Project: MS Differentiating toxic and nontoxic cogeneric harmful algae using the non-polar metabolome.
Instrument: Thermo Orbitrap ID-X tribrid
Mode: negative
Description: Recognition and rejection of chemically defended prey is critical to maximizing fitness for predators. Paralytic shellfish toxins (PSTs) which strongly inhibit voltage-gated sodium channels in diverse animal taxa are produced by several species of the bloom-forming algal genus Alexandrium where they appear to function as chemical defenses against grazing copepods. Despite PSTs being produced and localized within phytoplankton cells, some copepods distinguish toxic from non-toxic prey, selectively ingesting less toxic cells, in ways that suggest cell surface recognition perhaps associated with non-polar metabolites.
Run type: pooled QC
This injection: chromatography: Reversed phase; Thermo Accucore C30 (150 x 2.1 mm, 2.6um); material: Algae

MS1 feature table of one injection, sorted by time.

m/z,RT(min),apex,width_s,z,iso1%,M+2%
763.573,2.43,2.0e5,3,-,-,-
665.355,2.43,2.0e5,5,-,-,-
803.474,2.43,2.0e5,12,-,-,-
668.482,2.43,1.7e5,2,-,-,-
655.159,2.44,8.2e5,3,1,39,-
867.559,2.44,6.5e5,4,1,48,-
313.079,2.44,4.9e5,3,-,-,-
455.211,2.44,4.9e5,2,-,-,-
908.575,2.44,4.0e5,10,1,49,-
438.267,2.44,3.9e5,5,-,-,-
1018.546,2.44,3.9e5,3,-,-,-
156.981,2.44,3.2e5,6,-,-,-
1053.520,2.44,2.5e5,7,-,-,-
911.549,2.44,2.5e5,7,-,-,-
580.466,2.44,2.1e5,12,-,-,-
683.547,2.44,1.7e5,15,-,-,-
665.406,2.45,3.8e5,6,-,-,-
892.580,2.45,3.7e5,16,1,44,-
576.354,2.45,2.5e5,3,-,-,-
591.365,2.45,2.2e5,2,-,-,-
862.569,2.45,2.1e5,4,-,-,-
925.476,2.45,2.0e5,5,-,-,-
653.344,2.45,1.6e5,2,-,-,-
825.443,2.46,4.7e5,4,-,-,-
558.310,2.46,3.0e5,2,-,-,-
1076.544,2.46,2.3e5,2,-,-,-
842.564,2.46,1.5e5,3,-,-,-
299.259,2.47,7.8e5,4,1,19,-
441.203,2.47,4.6e5,3,-,-,-
703.443,2.47,3.4e5,3,-,-,-
970.627,2.47,2.4e5,3,-,-,-
842.527,2.47,2.3e5,5,-,-,-
899.517,2.47,2.2e5,8,1,78,-
905.579,2.47,1.8e5,4,-,-,-
903.526,2.47,1.6e5,3,-,-,-
881.636,2.47,1.5e5,6,-,-,-
929.359,2.48,3.2e5,3,1,65,-
877.499,2.48,3.0e5,6,-,-,-
755.470,2.48,3.0e5,2,1,34,-
465.302,2.48,2.7e5,3,-,-,-
405.268,2.48,2.0e5,3,-,-,-
932.590,2.49,8.0e5,6,1,61,20
842.422,2.49,6.0e5,3,-,-,-
808.477,2.49,5.6e5,3,1,40,25
930.574,2.49,2.6e5,4,1,57,-
485.349,2.49,2.5e5,6,-,-,-
929.542,2.49,1.2e5,4,-,-,-
832.558,2.50,8.3e5,6,1,57,20
841.580,2.50,7.1e5,5,1,63,-
631.396,2.50,3.3e5,3,1,47,-
830.543,2.50,2.2e5,6,-,-,-
513.381,2.50,2.0e5,4,-,-,-
721.453,2.50,1.4e5,9,-,-,-
857.575,2.50,1.2e5,3,-,-,-
313.275,2.51,7.7e5,4,1,21,-
581.478,2.51,7.2e5,13,1,35,-
1062.925,2.51,6.6e5,6,-,-,-
657.375,2.51,6.0e5,4,1,40,-
659.391,2.51,5.1e5,4,1,37,-
325.275,2.51,4.7e5,7,-,-,-
657.354,2.51,3.1e5,4,-,-,-
564.354,2.51,2.9e5,4,-,-,-
912.561,2.51,2.9e5,4,-,-,-
952.545,2.51,2.9e5,4,2,95,-
781.420,2.51,2.4e5,4,-,-,-
299.099,2.51,2.1e5,12,-,-,-
409.369,2.51,1.7e5,4,-,-,-
913.601,2.51,1.4e5,3,1,73,-
373.010,2.51,1.4e5,7,-,-,-
696.550,2.51,1.4e5,6,-,-,-
841.475,2.51,1.3e5,6,-,-,-
495.370,2.51,1.2e5,8,-,-,-
897.570,2.52,4.1e5,5,-,-,-
403.264,2.52,3.8e5,3,-,-,-
539.469,2.52,3.5e5,6,-,-,-
744.454,2.52,3.3e5,4,1,45,-
311.259,2.52,2.9e5,3,-,-,-
667.421,2.52,2.9e5,7,1,54,-
815.508,2.52,2.3e5,3,-,-,-
742.444,2.52,2.3e5,3,-,-,-
962.637,2.52,2.1e5,3,-,-,-
404.268,2.52,2.0e5,2,-,-,-
789.493,2.52,1.9e5,5,-,-,-
581.515,2.52,1.9e5,7,-,-,-
525.254,2.52,1.9e5,3,-,-,-
581.329,2.52,1.5e5,2,-,-,-
323.013,2.52,1.2e5,9,-,-,-
754.556,2.52,1.2e5,3,-,-,-
239.060,2.52,1.2e5,5,-,-,-
807.494,2.53,3.0e5,4,-,-,-
537.323,2.53,2.8e5,4,-,-,-
518.327,2.53,2.3e5,2,-,-,-
641.315,2.53,2.2e5,4,-,-,-
805.176,2.53,1.8e5,2,-,-,-
808.500,2.54,8.2e5,3,1,58,-
727.418,2.54,5.6e5,6,1,45,-
517.310,2.54,5.2e5,3,1,36,-
488.266,2.54,5.0e5,3,1,32,-
772.454,2.54,3.9e5,4,1,53,-
819.490,2.54,3.0e5,4,-,-,-
951.553,2.54,2.8e5,3,-,-,-
772.501,2.54,2.7e5,4,1,59,-
521.328,2.54,2.2e5,4,-,-,-
682.462,2.54,1.8e5,10,-,-,-
555.329,2.54,1.6e5,2,-,-,-
387.026,2.54,1.4e5,6,-,-,-
682.534,2.54,1.3e5,11,-,-,-
1075.559,2.54,4.4e5,3,1,57,-
491.411,2.54,3.8e5,6,-,-,-
952.557,2.54,3.0e5,2,1,83,-
805.478,2.54,2.6e5,3,1,54,-
1137.586,2.54,2.6e5,3,1,42,-
961.582,2.54,2.5e5,3,-,-,-
641.107,2.54,2.1e5,3,-,-,-
671.391,2.54,1.8e5,3,-,-,-
865.544,2.54,1.8e5,10,1,65,-
345.104,2.54,1.5e5,10,-,-,-
525.381,2.54,1.5e5,7,-,-,-
761.466,2.54,1.5e5,3,-,-,-
1665.958,2.54,1.4e5,11,-,-,-
499.365,2.55,6.8e5,4,1,30,-
839.564,2.55,6.4e5,5,1,71,12
855.595,2.55,3.5e5,4,1,73,-
523.474,2.55,3.4e5,8,1,31,-
655.443,2.55,3.3e5,3,-,-,-
606.440,2.55,2.7e5,4,1,37,-
1465.969,2.55,2.1e5,13,-,-,-
736.454,2.55,1.8e5,4,-,-,-
801.500,2.55,1.6e5,2,-,-,-
259.002,2.55,1.3e5,10,-,-,-
878.601,2.55,1.2e5,4,-,-,-
650.463,2.56,5.2e5,3,1,33,-
961.518,2.56,3.7e5,3,-,-,-
876.585,2.56,3.5e5,8,-,-,-
637.431,2.56,1.5e5,10,-,-,-
479.411,2.57,6.9e5,9,-,-,-
949.517,2.57,3.5e5,4,1,55,-
681.458,2.57,2.6e5,10,-,-,-
729.459,2.57,1.8e5,3,-,-,-
613.385,2.57,1.6e5,4,-,-,-
675.424,2.57,1.5e5,3,-,-,-
629.380,2.57,1.4e5,4,-,-,-
492.415,2.57,1.4e5,5,-,-,-
437.364,2.58,7.3e5,7,-,-,-
595.494,2.58,6.3e5,6,-,-,-
521.459,2.58,3.7e5,6,1,43,-
641.381,2.58,2.7e5,8,1,65,-
669.437,2.58,1.8e5,3,-,-,-
742.466,2.58,1.8e5,4,-,-,-
870.578,2.58,1.8e5,6,-,-,-
1685.941,2.58,1.7e5,2,-,-,-
773.442,2.58,1.7e5,13,-,-,-
609.400,2.58,1.5e5,5,-,-,-
529.366,2.58,1.3e5,5,-,-,-
843.489,2.58,1.3e5,8,-,-,-
653.379,2.58,1.3e5,4,-,-,-
811.521,2.59,4.3e5,4,1,45,-
927.512,2.59,3.7e5,4,1,68,-
1856.033,2.59,3.3e5,3,1,92,83
1087.495,2.59,3.1e5,4,1,54,-
977.600,2.59,1.4e5,3,-,-,-
421.369,2.59,1.3e5,3,-,-,-
897.504,2.60,3.9e5,6,-,-,-
894.541,2.60,2.1e5,4,-,-,-
882.513,2.60,1.7e5,11,-,-,-
1033.575,2.60,1.6e5,5,-,-,-
767.451,2.61,3.2e5,5,1,65,-
590.427,2.61,1.8e5,2,-,-,-
595.494,2.62,6.9e5,3,1,36,-
425.400,2.62,4.6e5,4,1,33,-
569.478,2.62,4.4e5,6,1,32,-
475.328,2.62,3.8e5,3,1,31,-
507.443,2.62,3.8e5,5,1,34,-
555.462,2.62,3.8e5,17,1,42,-
767.511,2.62,3.5e5,4,1,46,-
505.427,2.62,3.3e5,4,-,-,-
683.428,2.62,2.5e5,3,-,-,-
483.443,2.62,2.4e5,4,-,-,-
837.537,2.62,2.4e5,3,-,-,-
367.321,2.62,2.3e5,5,-,-,-
1162.920,2.62,2.2e5,7,-,-,-
705.458,2.62,2.2e5,7,-,-,-
439.391,2.62,2.1e5,2,-,-,-
619.345,2.62,2.0e5,2,-,-,-
655.396,2.62,2.0e5,3,-,-,-
693.437,2.62,1.9e5,6,-,-,-
679.552,2.62,1.8e5,4,-,-,-
593.515,2.62,1.7e5,7,-,-,-
591.499,2.62,1.4e5,5,-,-,-
828.548,2.62,1.3e5,4,-,-,-
733.420,2.62,1.2e5,4,-,-,-
711.448,2.63,8.2e5,7,-,-,-
375.315,2.63,7.9e5,3,-,-,-
459.363,2.63,6.8e5,3,1,24,-
355.321,2.63,6.7e5,3,1,24,-
165.041,2.63,6.6e5,3,-,-,-
159.975,2.63,6.4e5,3,-,-,-
1112.923,2.63,6.4e5,4,1,21,-
313.079,2.63,6.2e5,3,-,-,-
881.509,2.63,3.4e5,6,-,-,-
499.322,2.63,3.1e5,2,-,-,-
665.536,2.63,2.9e5,10,-,-,-
387.097,2.63,2.9e5,2,-,-,-
438.367,2.63,2.7e5,7,-,-,-
239.060,2.63,2.4e5,3,-,-,-
667.552,2.63,2.4e5,29,-,-,-
563.468,2.63,2.3e5,10,-,-,-
739.418,2.63,2.2e5,3,-,-,-
156.981,2.63,2.2e5,6,-,-,-
621.510,2.63,2.1e5,17,-,-,-
477.344,2.63,2.1e5,3,-,-,-
751.573,2.63,2.0e5,4,1,42,-
293.176,2.63,2.0e5,15,-,-,-
562.414,2.63,2.0e5,6,-,-,-
723.484,2.63,2.0e5,3,-,-,-
223.029,2.63,2.0e5,5,-,-,-
678.495,2.63,1.9e5,4,-,-,-
611.525,2.63,1.9e5,8,-,-,-
761.488,2.63,1.7e5,4,-,-,-
636.529,2.63,1.7e5,6,-,-,-
735.578,2.63,1.7e5,22,-,-,-
738.561,2.63,1.5e5,4,-,-,-
655.516,2.63,1.5e5,7,-,-,-
651.557,2.63,1.5e5,8,-,-,-
655.423,2.63,1.4e5,6,-,-,-
913.509,2.63,1.4e5,3,-,-,-
159.979,2.63,1.4e5,3,-,-,-
160.974,2.63,1.4e5,3,-,-,-
795.599,2.63,1.4e5,9,-,-,-
512.405,2.63,1.4e5,8,-,-,-
567.499,2.63,1.3e5,2,-,-,-
657.376,2.63,1.3e5,4,-,-,-
691.515,2.63,1.2e5,4,-,-,-
753.589,2.63,1.2e5,7,-,-,-
526.457,2.64,3.9e5,9,-,-,-
356.158,2.64,2.9e5,3,-,-,-
377.312,2.64,2.5e5,2,-,-,-
771.427,2.64,2.3e5,4,-,-,-
737.594,2.64,1.3e5,2,-,-,-
685.490,2.64,1.3e5,8,-,-,-
930.531,2.65,6.1e5,4,1,26,-
899.586,2.65,5.4e5,3,1,44,-
1014.535,2.65,4.5e5,3,1,77,-
898.508,2.65,2.1e5,6,-,-,-
895.554,2.65,4.6e5,4,1,53,-
1185.768,2.65,4.3e5,3,1,66,32
992.522,2.65,3.5e5,4,1,67,-
255.233,2.65,3.1e5,6,-,-,-
930.516,2.65,2.8e5,6,-,-,-
788.485,2.65,1.9e5,5,-,-,-
755.474,2.66,3.7e5,5,1,59,-
927.634,2.66,2.3e5,4,1,60,-
966.917,2.66,1.7e5,4,-,-,-
789.490,2.66,1.7e5,3,-,-,-
688.483,2.66,1.6e5,3,-,-,-
984.260,2.66,1.5e5,3,-,-,-
677.536,2.66,1.4e5,25,-,-,-
597.390,2.67,2.7e5,5,1,56,-
737.455,2.67,1.7e5,4,-,-,-
680.474,2.67,1.2e5,11,-,-,-
712.451,2.68,3.7e5,7,-,-,-
902.549,2.68,3.5e5,4,1,43,-
761.466,2.68,1.4e5,4,-,-,-
256.237,2.68,1.3e5,4,-,-,-
1045.527,2.69,3.0e5,6,-,-,-
891.658,2.69,2.8e5,3,1,51,-
929.512,2.69,2.4e5,3,-,-,-
590.426,2.69,1.3e5,3,-,-,-
838.605,2.70,2.4e5,2,1,43,-
1017.471,2.70,1.7e5,4,-,-,-
717.435,2.70,1.6e5,8,-,-,-
652.479,2.70,1.3e5,4,-,-,-
688.451,2.71,3.5e5,5,-,-,-
643.396,2.71,3.5e5,3,-,-,-
281.249,2.71,3.2e5,5,-,-,-
479.339,2.71,2.9e5,4,-,-,-
922.570,2.71,1.9e5,3,1,70,-
853.580,2.71,1.5e5,6,-,-,-
671.453,2.71,1.4e5,9,-,-,-
1565.965,2.71,1.3e5,2,-,-,-
1022.658,2.72,7.0e5,3,1,60,32
522.381,2.72,6.2e5,3,1,32,-
465.305,2.72,4.6e5,6,1,36,-
1303.670,2.72,4.0e5,3,1,62,36
774.516,2.72,3.5e5,3,-,-,-
836.532,2.72,3.1e5,3,1,54,-
853.478,2.72,2.3e5,3,1,64,-
635.416,2.72,2.1e5,7,1,63,-
936.606,2.72,2.0e5,7,-,-,-
913.509,2.72,1.8e5,3,-,-,-
1165.618,2.72,1.6e5,3,1,94,-
774.574,2.72,1.5e5,3,-,-,-
508.233,2.72,1.4e5,3,-,-,-
527.396,2.72,1.3e5,8,-,-,-
611.525,2.72,1.2e5,3,-,-,-
841.580,2.73,8.3e5,3,1,53,-
437.400,2.73,6.6e5,4,1,34,-
623.393,2.73,5.4e5,3,-,-,-
565.483,2.73,5.4e5,7,-,-,-
507.443,2.73,5.3e5,3,-,-,-
577.483,2.73,5.0e5,3,1,34,-
670.472,2.73,4.9e5,3,1,41,-
355.321,2.73,4.6e5,4,-,-,-
439.416,2.73,4.6e5,3,-,-,-
159.975,2.73,4.6e5,4,-,-,-
719.453,2.73,4.4e5,6,1,59,-
658.482,2.73,4.3e5,3,1,35,28
607.494,2.73,4.2e5,4,1,48,-
509.422,2.73,4.2e5,4,1,34,-
469.391,2.73,4.1e5,4,-,-,-
593.478,2.73,4.0e5,4,1,32,-
369.337,2.73,3.6e5,3,-,-,-
867.559,2.73,3.5e5,3,1,45,-
742.466,2.73,3.5e5,2,-,-,-
809.449,2.73,3.4e5,3,1,59,-
836.508,2.73,3.3e5,3,1,75,-
497.458,2.73,3.2e5,6,-,-,-
913.601,2.73,3.1e5,7,1,65,-
865.543,2.73,3.0e5,3,1,39,-
508.446,2.73,2.9e5,8,-,-,-
635.525,2.73,2.9e5,4,1,54,-
685.407,2.73,2.7e5,9,1,40,-
775.477,2.73,2.5e5,3,-,-,-
769.466,2.73,2.3e5,5,1,48,-
156.981,2.73,2.2e5,4,-,-,-
839.520,2.73,2.2e5,2,-,-,-
583.494,2.73,2.1e5,10,-,-,-
669.458,2.73,2.1e5,4,-,-,-
937.610,2.73,2.0e5,7,-,-,-
683.428,2.73,2.0e5,7,-,-,-
820.475,2.73,2.0e5,3,-,-,-
565.447,2.73,1.9e5,6,-,-,-
591.499,2.73,1.8e5,4,-,-,-
695.453,2.73,1.7e5,9,-,-,-
691.552,2.73,1.6e5,12,-,-,-
624.492,2.73,1.5e5,9,-,-,-
620.456,2.73,1.5e5,4,-,-,-
431.299,2.73,1.4e5,2,-,-,-
749.485,2.73,1.4e5,10,-,-,-
818.496,2.73,1.3e5,2,-,-,-
383.353,2.73,1.3e5,4,-,-,-
627.401,2.73,1.2e5,6,-,-,-
779.604,2.73,1.2e5,10,-,-,-
508.365,2.74,7.9e5,3,-,-,-
492.370,2.74,7.5e5,2,1,25,-
451.380,2.74,7.3e5,4,-,-,-
609.510,2.74,5.7e5,7,1,39,-
855.595,2.74,5.1e5,3,1,44,-
785.452,2.74,5.0e5,3,1,32,-
339.290,2.74,4.9e5,3,-,-,-
651.520,2.74,4.0e5,24,1,43,-
738.457,2.74,3.9e5,4,-,-,-
858.574,2.74,3.6e5,7,-,-,-
729.433,2.74,3.5e5,3,1,48,-
713.464,2.74,3.4e5,8,-,-,-
637.468,2.74,3.4e5,3,1,37,-
649.541,2.74,3.1e5,16,-,-,-
757.466,2.74,3.1e5,3,-,-,-
581.478,2.74,3.0e5,6,1,46,-
683.391,2.74,2.8e5,6,-,-,-
870.454,2.74,2.5e5,3,-,-,-
381.337,2.74,2.4e5,3,-,-,-
709.562,2.74,2.3e5,6,-,-,-
693.567,2.74,1.9e5,30,-,-,-
395.353,2.74,1.9e5,4,-,-,-
873.504,2.74,1.9e5,4,-,-,-
695.391,2.74,1.9e5,8,-,-,-
917.552,2.74,1.8e5,3,-,-,-
695.510,2.74,1.7e5,8,1,45,-
713.402,2.74,1.7e5,7,-,-,-
624.529,2.74,1.7e5,12,-,-,-
732.434,2.74,1.7e5,3,-,-,-
905.531,2.74,1.7e5,6,-,-,-
759.482,2.74,1.6e5,2,-,-,-
869.506,2.74,1.5e5,5,-,-,-
521.422,2.74,1.4e5,6,-,-,-
653.463,2.74,1.4e5,3,-,-,-
373.010,2.74,1.3e5,9,-,-,-
878.591,2.75,6.3e5,7,1,15,-
1131.753,2.75,5.0e5,2,1,61,-
1745.017,2.75,3.7e5,2,1,71,-
587.431,2.75,2.5e5,3,-,-,-
443.368,2.75,2.5e5,3,-,-,-
909.570,2.75,1.8e5,6,-,-,-
540.473,2.75,1.7e5,3,-,-,-
989.548,2.75,1.6e5,3,-,-,-
821.553,2.75,1.3e5,8,-,-,-
684.506,2.75,1.2e5,4,-,-,-
787.464,2.76,6.8e5,3,1,40,-
507.222,2.76,6.6e5,3,-,-,-
637.385,2.76,3.8e5,4,1,55,-
1645.057,2.76,1.7e5,6,-,-,-
701.440,2.76,1.6e5,8,-,-,-
202.993,2.77,1.5e5,3,-,-,-
1722.011,2.77,1.5e5,3,-,-,-
765.459,2.77,7.7e5,4,1,54,19
897.570,2.77,7.0e5,6,1,68,-
173.435,2.77,4.4e5,7,-,-,-
697.407,2.77,4.2e5,7,1,52,-
1744.013,2.77,2.8e5,4,-,-,-
